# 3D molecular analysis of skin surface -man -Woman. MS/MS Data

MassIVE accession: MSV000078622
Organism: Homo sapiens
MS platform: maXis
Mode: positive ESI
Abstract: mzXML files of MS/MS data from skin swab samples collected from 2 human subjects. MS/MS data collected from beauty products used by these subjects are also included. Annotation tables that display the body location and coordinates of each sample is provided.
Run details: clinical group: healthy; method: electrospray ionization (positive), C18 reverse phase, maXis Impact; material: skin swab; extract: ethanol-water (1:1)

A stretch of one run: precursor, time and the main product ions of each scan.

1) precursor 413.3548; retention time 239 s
123.078=89, 135.046=76, 149.104=63, 149.133=77, 155.104=71, 167.072=56, 179.105=71, 193.081=66, 229.107=60, 235.085=53,
240.029=65, 245.136=63, 261.108=63, 263.193=60, 289.102=76, 289.221=77, 336.091=81, 343.994=68, 379.245=89, 394.156=55,
396.270=84, 397.172=65, 398.228=77, 405.139=98, 411.199=73, 411.234=100, 411.269=65, 411.407=60

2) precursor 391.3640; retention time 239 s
135.111=22, 161.131=20, 171.098=18, 174.031=19, 185.022=17, 192.830=17, 203.125=21, 205.093=18, 245.143=40, 246.137=32,
272.069=20, 313.192=22, 321.101=22, 342.221=18, 343.087=18, 348.092=18, 349.169=18, 355.211=26, 358.138=26, 360.088=24,
366.120=24, 372.955=26, 373.219=100, 374.224=30, 375.203=21, 389.188=20, 389.230=20, 389.736=18

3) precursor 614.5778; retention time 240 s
92.053=32, 124.086=36, 125.059=38, 133.081=37, 134.035=34, 147.113=33, 195.060=35, 203.118=32, 210.090=34, 249.152=38,
251.192=36, 265.130=35, 279.158=33, 336.138=36, 353.094=53, 353.121=100, 355.110=40, 364.204=45, 473.098=37, 511.905=51,
522.149=38, 559.646=36, 561.162=35, 579.396=38, 583.275=46, 595.841=41, 611.331=40, 612.709=40

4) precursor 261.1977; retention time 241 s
109.064=91, 115.056=81, 135.044=94, 137.088=87, 186.081=100, 221.030=91, 223.165=61, 225.155=74, 227.180=26, 229.017=63,
231.023=96, 245.126=81, 245.856=87, 248.139=39, 252.088=74, 259.153=74

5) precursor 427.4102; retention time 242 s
89.058=76, 108.860=97, 172.075=88, 173.134=69, 177.110=66, 177.163=63, 233.112=76, 234.938=63, 237.146=67, 266.148=70,
266.190=63, 268.106=70, 275.206=82, 278.188=75, 299.151=61, 306.084=61, 306.140=67, 315.065=81, 319.221=67, 321.122=67,
325.110=67, 351.216=64, 353.188=82, 371.458=67, 398.958=66, 407.244=66, 413.414=100, 425.196=81

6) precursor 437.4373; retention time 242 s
127.081=30, 133.065=43, 170.105=39, 175.035=37, 194.802=42, 209.082=30, 213.131=38, 253.065=30, 257.085=38, 259.147=30,
265.142=32, 279.191=33, 292.131=39, 315.312=31, 319.260=37, 335.186=31, 373.789=41, 377.186=38, 397.112=34, 404.162=33,
410.684=34, 416.434=30, 417.244=30, 417.372=30, 420.285=30, 431.759=56, 435.189=34, 435.241=100

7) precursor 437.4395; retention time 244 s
159.086=12, 165.049=14, 180.072=13, 203.180=13, 210.119=13, 226.093=18, 255.105=16, 257.044=13, 264.071=16, 299.110=14,
304.110=13, 312.865=12, 317.787=13, 321.112=12, 344.862=14, 379.109=12, 382.308=13, 383.196=14, 392.128=16, 403.274=15,
417.153=15, 417.208=18, 418.223=13, 419.284=17, 420.313=16, 421.268=12, 425.157=15, 435.267=100

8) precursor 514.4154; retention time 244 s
102.061=55, 123.078=55, 133.088=64, 146.087=55, 155.099=60, 171.116=56, 177.112=100, 199.119=69, 200.131=62, 217.110=51,
219.073=91, 221.137=82, 236.145=59, 261.137=58, 265.163=62, 283.125=52, 344.219=66, 345.871=52, 409.121=52, 445.910=53,
460.310=58, 479.296=71, 497.215=84, 498.210=66, 510.618=52, 511.779=63, 512.282=59, 512.567=58

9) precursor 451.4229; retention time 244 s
121.095=16, 130.043=18, 191.104=16, 223.028=18, 229.125=20, 245.906=15, 252.110=20, 261.167=27, 262.193=15, 266.151=15,
269.139=16, 291.129=17, 319.172=15, 336.222=15, 337.105=15, 339.110=18, 346.197=18, 347.012=15, 347.123=21, 357.190=15,
387.210=17, 393.227=15, 397.231=18, 414.216=16, 415.219=15, 433.257=24, 435.269=28, 449.241=100

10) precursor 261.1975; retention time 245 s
130.086=68, 134.914=86, 138.985=70, 162.888=23, 163.015=20, 208.990=82, 215.273=41, 219.934=61, 223.117=100, 230.969=64,
239.114=87, 259.051=89, 259.262=39

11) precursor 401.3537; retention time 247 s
133.099=66, 171.142=58, 173.079=53, 194.130=74, 199.077=54, 213.083=55, 227.121=54, 231.123=51, 238.072=49, 240.828=59,
245.129=62, 256.030=64, 261.121=53, 262.064=74, 267.103=59, 271.160=78, 295.179=47, 305.176=64, 312.928=51, 331.126=74,
341.161=62, 346.208=51, 349.250=62, 357.159=58, 363.216=53, 363.258=100, 383.242=50, 385.228=51

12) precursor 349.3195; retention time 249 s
107.957=80, 109.099=53, 139.073=46, 143.053=41, 161.022=57, 163.114=67, 179.043=63, 211.138=74, 217.118=49, 218.787=94,
225.107=96, 231.986=47, 266.722=84, 271.242=57, 273.179=41, 292.736=74, 292.831=59, 293.199=53, 293.230=63, 305.096=59,
311.054=67, 313.776=46, 315.209=66, 316.089=60, 333.192=43, 333.218=63, 335.186=49, 347.183=100

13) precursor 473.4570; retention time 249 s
107.081=9, 147.084=12, 162.059=9, 214.051=9, 217.045=8, 221.136=11, 227.129=11, 236.080=9, 238.065=8, 241.105=9,
271.144=12, 275.198=8, 281.112=10, 301.078=12, 334.112=12, 341.091=8, 369.152=8, 379.263=9, 385.157=8, 391.253=9,
411.171=8, 416.291=8, 425.197=8, 439.237=12, 459.221=8, 471.162=100, 471.314=8, 471.670=9

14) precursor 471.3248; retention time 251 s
124.950=74, 125.092=74, 133.103=86, 144.083=67, 145.109=72, 151.036=84, 167.072=90, 227.129=91, 261.110=71, 283.090=72,
298.212=100, 311.226=88, 338.084=83, 342.227=90, 356.125=76, 360.109=69, 365.255=76, 376.258=81, 426.658=86, 435.225=69,
437.290=79, 445.215=83, 453.241=100, 453.368=74, 455.136=69, 457.227=67, 468.206=67, 469.339=100

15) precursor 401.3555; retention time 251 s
102.039=64, 107.082=55, 131.045=53, 137.060=54, 140.938=60, 169.073=54, 199.068=62, 208.116=59, 213.111=53, 215.117=70,
217.165=60, 221.059=64, 258.103=82, 295.184=55, 306.105=70, 313.174=62, 322.117=56, 325.113=60, 355.116=79, 358.728=56,
365.224=65, 369.224=76, 382.140=60, 383.210=59, 383.240=71, 383.736=69, 387.115=65, 387.236=100

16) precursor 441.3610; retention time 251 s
133.102=100, 137.093=83, 168.012=69, 175.074=53, 180.058=56, 191.142=77, 223.063=69, 225.050=66, 244.061=69, 247.020=55,
258.116=70, 261.091=77, 267.132=53, 283.754=78, 290.046=63, 294.075=56, 315.106=70, 316.053=70, 323.214=61, 329.100=70,
367.193=70, 374.377=59, 386.157=56, 407.214=89, 407.307=66, 439.223=59, 439.252=52, 439.332=59

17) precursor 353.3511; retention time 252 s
82.027=45, 111.076=35, 130.065=60, 179.066=52, 179.141=45, 187.105=36, 191.100=43, 218.172=51, 225.106=28, 238.145=36,
239.088=31, 239.165=45, 245.094=38, 251.162=43, 254.951=45, 274.884=57, 280.181=55, 311.064=50, 312.223=56, 319.049=48,
334.198=37, 335.123=42, 335.225=50, 337.122=42, 338.164=47, 341.782=30, 350.008=27, 351.214=100

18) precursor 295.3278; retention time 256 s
103.072=26, 117.071=17, 127.072=20, 131.080=22, 135.115=20, 138.022=23, 147.115=22, 158.853=26, 160.132=100, 161.912=20,
177.096=24, 179.141=15, 199.076=15, 205.811=19, 217.189=22, 221.156=19, 223.138=21, 224.224=19, 226.123=22, 242.082=22,
242.194=22, 255.263=15, 257.254=23, 259.207=15, 277.224=27, 293.138=19, 293.171=60, 293.238=58

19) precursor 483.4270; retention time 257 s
113.090=52, 123.066=54, 177.131=56, 197.010=58, 209.113=55, 217.050=49, 221.156=47, 240.997=51, 265.184=60, 267.119=57,
285.109=60, 287.173=52, 301.097=71, 314.923=73, 328.033=47, 408.227=57, 434.167=58, 439.169=79, 440.158=48, 445.127=49,
445.299=52, 446.327=51, 447.203=49, 451.146=60, 452.110=53, 469.225=55, 473.811=51, 481.271=100

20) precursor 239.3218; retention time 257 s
93.067=83, 109.099=71, 134.023=86, 137.902=36, 141.073=43, 157.102=62, 161.092=56, 163.075=70, 165.169=81, 175.899=71,
178.019=70, 183.091=90, 184.078=100, 209.093=78, 218.104=76, 219.196=59, 221.115=79, 221.153=68, 221.230=22, 223.167=62,
225.151=67, 229.122=70, 230.117=79, 237.111=73

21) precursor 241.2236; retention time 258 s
109.101=30, 118.029=23, 120.056=38, 163.147=22, 171.118=27, 171.892=15, 180.221=26, 181.050=28, 183.145=16, 193.927=16,
200.993=28, 206.177=22, 208.093=23, 221.118=24, 221.192=28, 222.155=26, 224.075=15, 224.161=27, 230.123=29, 239.039=27,
239.088=100

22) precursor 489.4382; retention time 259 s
79.018=30, 101.930=27, 111.049=31, 133.103=35, 144.080=38, 146.098=29, 155.093=30, 162.162=30, 177.115=32, 190.114=27,
193.124=29, 203.894=27, 227.127=80, 247.048=27, 250.154=35, 265.140=34, 273.142=28, 283.151=58, 293.096=29, 319.031=29,
347.318=31, 364.129=27, 425.140=27, 435.243=35, 437.044=32, 471.256=100, 472.257=39, 487.263=56

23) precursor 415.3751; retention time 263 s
128.060=53, 147.100=49, 171.099=100, 181.114=43, 189.118=60, 209.012=44, 209.118=46, 211.077=53, 217.088=40, 228.133=57,
261.110=53, 270.174=62, 278.110=61, 279.160=46, 294.167=54, 297.171=45, 310.117=41, 349.208=44, 364.080=46, 369.128=56,
381.226=44, 385.128=42, 397.211=56, 398.261=41, 399.227=57, 413.171=42, 413.232=52, 413.262=41

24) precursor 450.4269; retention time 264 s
119.086=14, 125.096=16, 137.093=16, 140.084=14, 155.105=16, 177.088=16, 199.152=16, 207.158=16, 216.084=20, 221.123=14,
227.125=49, 228.135=17, 229.118=16, 245.138=21, 249.091=16, 253.137=14, 298.142=17, 311.071=15, 388.125=14, 397.218=39,
398.223=18, 414.481=14, 415.235=100, 416.235=42, 433.209=18, 434.224=16, 434.274=18, 448.227=17

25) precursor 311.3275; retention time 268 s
107.043=40, 117.065=44, 131.000=51, 133.081=46, 135.106=35, 151.105=42, 153.068=43, 165.126=43, 172.854=31, 185.119=35,
195.135=43, 207.176=44, 209.079=48, 224.153=46, 247.206=34, 251.173=40, 256.237=49, 257.194=32, 257.245=39, 264.120=43,
265.094=38, 271.259=44, 275.191=35, 277.216=41, 278.191=45, 281.109=43, 291.196=33, 293.220=100

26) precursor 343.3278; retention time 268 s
119.084=39, 122.031=49, 137.058=56, 149.092=77, 156.131=58, 171.061=80, 171.100=46, 201.154=84, 203.080=56, 209.059=77,
209.113=62, 210.064=52, 220.793=25, 247.165=39, 248.010=41, 248.998=58, 263.170=48, 280.063=39, 288.040=59, 293.226=46,
299.169=75, 310.206=49, 315.163=44, 323.222=34, 325.240=93, 341.117=45, 341.187=100

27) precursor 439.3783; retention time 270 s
136.949=49, 151.074=58, 159.938=51, 173.129=61, 193.150=46, 196.104=49, 198.087=54, 202.027=50, 203.141=51, 213.161=58,
229.158=63, 237.075=46, 247.131=67, 263.141=50, 267.122=55, 287.089=54, 303.049=46, 339.205=69, 377.681=48, 381.305=48,
415.136=46, 423.210=55, 423.292=49, 436.264=88, 437.175=54, 437.211=100, 437.251=52, 437.300=52

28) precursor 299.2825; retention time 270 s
107.049=60, 109.087=50, 109.104=35, 115.963=35, 133.075=46, 137.127=33, 153.127=39, 159.116=30, 169.164=33, 213.089=35,
239.088=56, 239.236=100, 240.094=30, 240.239=34, 243.205=33, 244.072=32, 251.138=38, 255.168=33, 257.248=87, 258.246=34,
269.139=31, 275.252=33, 279.233=33, 283.181=32, 289.156=49, 290.135=35, 297.160=38, 297.196=33

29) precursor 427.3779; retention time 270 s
109.102=57, 127.007=50, 154.072=50, 197.038=51, 205.048=54, 209.122=58, 241.109=66, 243.171=63, 244.134=71, 254.063=50,
265.087=53, 276.117=64, 280.073=71, 281.223=70, 292.203=57, 298.065=80, 357.114=63, 375.249=55, 380.703=80, 384.170=63,
395.247=61, 396.217=61, 407.203=57, 409.165=55, 409.210=63, 410.253=55, 425.224=93, 425.244=100

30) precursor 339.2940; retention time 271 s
131.000=61, 149.092=80, 158.109=70, 161.057=64, 162.843=67, 176.047=61, 178.043=75, 217.054=100, 217.119=26, 223.129=56,
235.128=59, 257.229=74, 275.191=74, 279.105=64, 286.190=21, 293.139=80, 295.077=77, 295.190=54, 313.083=54, 321.115=72,
329.661=33, 333.135=49, 337.109=49, 337.157=69, 337.208=46, 337.255=41

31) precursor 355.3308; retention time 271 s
113.082=11, 163.112=14, 165.133=14, 182.997=10, 207.136=11, 208.142=12, 215.083=17, 215.144=11, 239.006=11, 239.138=9,
261.089=10, 261.159=11, 266.128=12, 288.784=10, 293.169=11, 305.670=13, 306.673=14, 316.122=11, 325.121=12, 327.116=10,
327.188=12, 335.106=9, 339.187=11, 339.246=11, 345.165=11, 352.224=10, 353.226=100, 353.300=9

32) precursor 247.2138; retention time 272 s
135.115=72, 141.151=68, 144.083=100, 156.958=47, 164.069=88, 165.994=18, 175.085=52, 183.075=87, 193.076=32, 193.095=85,
201.163=70, 207.139=75, 212.088=98, 225.995=17, 226.117=20, 245.110=70

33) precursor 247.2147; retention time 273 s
82.114=85, 115.954=100, 124.917=67, 131.952=20, 136.846=72, 148.085=76, 161.005=50, 163.043=67, 179.065=87, 187.139=52,
209.168=52, 211.159=63, 213.129=85, 218.755=44, 220.075=80, 229.106=78, 243.056=72, 245.101=52, 245.147=80

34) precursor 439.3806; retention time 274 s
107.972=26, 111.049=27, 135.081=23, 157.028=23, 199.094=24, 210.994=24, 212.059=27, 243.059=20, 248.083=36, 250.143=22,
258.088=23, 277.226=32, 313.368=25, 337.233=22, 361.172=24, 377.237=27, 393.181=20, 397.152=20, 407.232=23, 419.239=22,
421.246=40, 423.198=21, 424.173=25, 436.276=36, 436.810=22, 437.207=42, 437.252=100, 437.733=27

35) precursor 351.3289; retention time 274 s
113.099=62, 154.980=68, 157.112=100, 219.064=68, 219.135=55, 239.099=60, 241.158=64, 249.146=62, 271.089=70, 284.157=72,
288.166=74, 294.244=49, 297.155=66, 302.845=62, 307.256=81, 311.669=91, 315.210=66, 332.195=57, 342.667=72, 349.186=74,
349.236=57, 349.764=62

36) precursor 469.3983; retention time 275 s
112.993=62, 149.092=48, 158.049=54, 161.091=54, 202.067=62, 210.050=53, 227.175=46, 231.887=53, 247.134=43, 249.156=53,
271.168=50, 277.210=63, 291.190=50, 293.177=44, 297.135=51, 359.250=49, 362.092=50, 383.196=51, 407.164=56, 409.279=46,
417.194=47, 422.216=51, 425.141=50, 434.173=46, 435.256=49, 451.140=50, 466.148=46, 467.258=100

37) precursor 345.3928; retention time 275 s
119.084=73, 171.100=65, 181.121=82, 186.193=98, 193.142=74, 209.033=92, 211.006=68, 226.216=98, 227.213=61, 238.220=79,
240.226=60, 254.244=86, 267.156=79, 291.156=65, 298.096=87, 301.124=82, 304.809=79, 309.205=95, 309.261=71, 311.968=65,
313.164=68, 313.224=84, 326.170=74, 327.226=66, 327.282=66, 328.947=79, 336.722=100, 337.658=79

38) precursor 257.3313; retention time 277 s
100.045=67, 100.059=33, 126.841=86, 134.024=100, 176.042=88, 197.931=24, 201.002=57, 215.194=78, 221.193=80, 224.052=67,
226.100=43, 230.136=33, 234.064=24, 237.217=75, 238.229=94, 255.118=78, 255.232=88

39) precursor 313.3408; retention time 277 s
109.093=40, 137.096=37, 157.080=36, 159.097=40, 203.175=40, 221.030=37, 235.140=42, 236.081=46, 248.095=68, 250.187=46,
257.188=50, 263.109=41, 267.126=41, 268.100=55, 271.099=36, 276.204=81, 277.222=74, 279.248=45, 283.175=55, 293.180=67,
293.206=52, 294.217=46, 295.188=36, 295.214=37, 297.200=44, 297.266=42, 311.178=100, 311.226=43

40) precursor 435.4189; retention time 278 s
108.090=37, 137.066=30, 149.092=37, 152.196=30, 218.147=35, 226.214=34, 239.096=37, 259.122=31, 289.130=31, 295.310=35,
320.030=31, 320.870=38, 325.248=40, 333.179=50, 333.205=38, 335.176=31, 347.992=34, 351.154=38, 360.148=34, 375.223=29,
388.654=31, 389.223=31, 399.079=34, 403.115=32, 415.226=31, 417.154=28, 418.273=31, 433.260=100

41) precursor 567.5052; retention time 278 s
118.060=47, 123.047=54, 124.078=54, 133.089=64, 147.005=47, 151.115=46, 160.085=54, 210.111=48, 251.129=42, 259.190=42,
279.112=45, 285.235=42, 289.174=49, 302.123=42, 314.219=42, 333.212=42, 353.331=45, 360.175=64, 372.155=48, 396.226=59,
396.257=45, 405.256=43, 417.231=46, 461.259=42, 557.747=42, 564.357=83, 565.316=42, 565.372=100

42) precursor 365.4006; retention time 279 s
90.079=73, 97.990=82, 141.088=63, 168.077=63, 176.793=47, 195.064=55, 228.061=51, 237.147=63, 240.230=56, 241.230=51,
247.122=59, 260.142=66, 262.209=100, 263.213=67, 275.204=58, 291.711=58, 307.271=96, 308.276=63, 318.160=52, 320.151=51,
321.288=60, 326.912=53, 329.168=86, 333.136=71, 349.177=48, 352.177=52, 355.174=63, 363.178=85

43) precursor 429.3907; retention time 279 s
111.119=42, 115.054=36, 115.888=41, 145.101=38, 160.067=38, 175.146=42, 177.050=37, 193.123=33, 197.081=33, 233.113=38,
233.226=42, 254.150=45, 276.049=35, 276.132=35, 284.883=36, 298.193=33, 317.256=47, 325.209=38, 331.178=38, 377.269=33,
399.254=33, 409.260=44, 411.227=55, 411.257=59, 415.251=33, 426.291=45, 427.163=47, 427.252=100

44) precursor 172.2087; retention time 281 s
101.957=80, 110.093=28, 111.010=93, 114.088=87, 125.911=100, 128.107=100, 130.007=72, 130.967=76, 131.001=78, 146.162=72,
154.122=85, 166.133=96

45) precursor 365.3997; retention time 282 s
126.049=44, 129.989=41, 149.073=43, 156.077=61, 173.135=51, 191.809=39, 195.069=50, 197.075=50, 199.066=57, 212.115=55,
215.177=43, 221.037=58, 223.077=40, 225.102=35, 240.228=45, 243.113=36, 262.216=100, 295.013=47, 307.262=49, 331.196=55,
333.053=42, 340.410=76, 348.230=38, 349.233=36, 349.330=40, 358.154=44, 358.659=39, 363.178=81

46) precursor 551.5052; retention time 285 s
100.965=43, 133.985=39, 145.062=35, 146.090=38, 157.063=45, 171.057=55, 171.138=42, 184.944=33, 197.106=38, 201.090=35,
223.163=51, 271.975=35, 276.155=36, 277.102=46, 335.181=100, 340.932=34, 347.136=48, 360.172=35, 387.192=34, 431.665=47,
458.167=39, 498.290=38, 517.283=36, 519.340=40, 548.372=44, 549.300=49, 549.332=54, 549.380=93

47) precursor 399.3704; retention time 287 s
99.080=73, 109.104=85, 130.073=87, 145.098=83, 154.095=82, 193.123=80, 207.131=78, 207.214=90, 209.051=82, 214.125=75,
223.097=100, 227.127=78, 229.045=62, 264.143=77, 265.108=65, 293.146=65, 317.210=65, 324.678=70, 327.106=100, 331.149=73,
341.979=63, 362.233=78, 367.298=67, 369.192=80, 379.238=77, 385.147=72, 397.256=68, 397.291=72

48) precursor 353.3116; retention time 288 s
99.048=73, 113.057=52, 121.953=64, 123.078=61, 152.027=89, 160.135=56, 167.109=98, 193.040=77, 222.115=73, 230.245=22,
243.020=67, 246.256=77, 264.797=42, 269.921=47, 291.215=70, 293.174=72, 299.683=66, 301.149=88, 307.187=53, 314.169=100,
317.178=66, 317.206=63, 326.128=80, 330.754=19, 336.238=41, 337.194=20, 351.209=73, 351.281=17

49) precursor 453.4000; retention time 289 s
104.915=62, 105.078=81, 137.136=62, 171.135=65, 201.124=64, 209.111=76, 214.107=73, 223.091=60, 223.130=87, 227.130=78,
242.133=68, 251.240=64, 252.193=70, 284.148=76, 285.276=65, 292.200=76, 357.202=73, 361.199=60, 379.141=60, 382.784=64,
392.062=91, 392.244=64, 405.272=68, 415.295=100, 426.854=81, 450.279=65, 451.276=64, 451.322=71

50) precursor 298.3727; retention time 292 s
133.072=17, 163.140=16, 166.081=20, 166.166=14, 176.148=14, 183.097=15, 211.087=18, 216.115=18, 219.174=16, 222.990=13,
239.090=13, 239.234=14, 245.218=11, 248.249=12, 249.147=15, 250.254=26, 255.961=20, 257.249=41, 262.248=18, 263.235=15,
265.111=12, 268.256=19, 270.736=14, 280.261=100, 281.263=14, 283.162=14, 294.016=14, 296.118=12

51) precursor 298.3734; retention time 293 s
87.032=11, 109.098=16, 127.075=18, 129.020=15, 160.140=9, 163.107=14, 169.118=14, 170.062=18, 177.002=11, 229.027=6,
239.086=22, 239.241=9, 240.073=13, 241.011=12, 241.218=12, 241.777=10, 251.249=16, 252.845=4, 257.243=26, 258.245=13,
269.147=18, 278.272=14, 279.228=13, 279.258=15, 279.744=5, 280.230=14, 280.263=100, 281.252=16
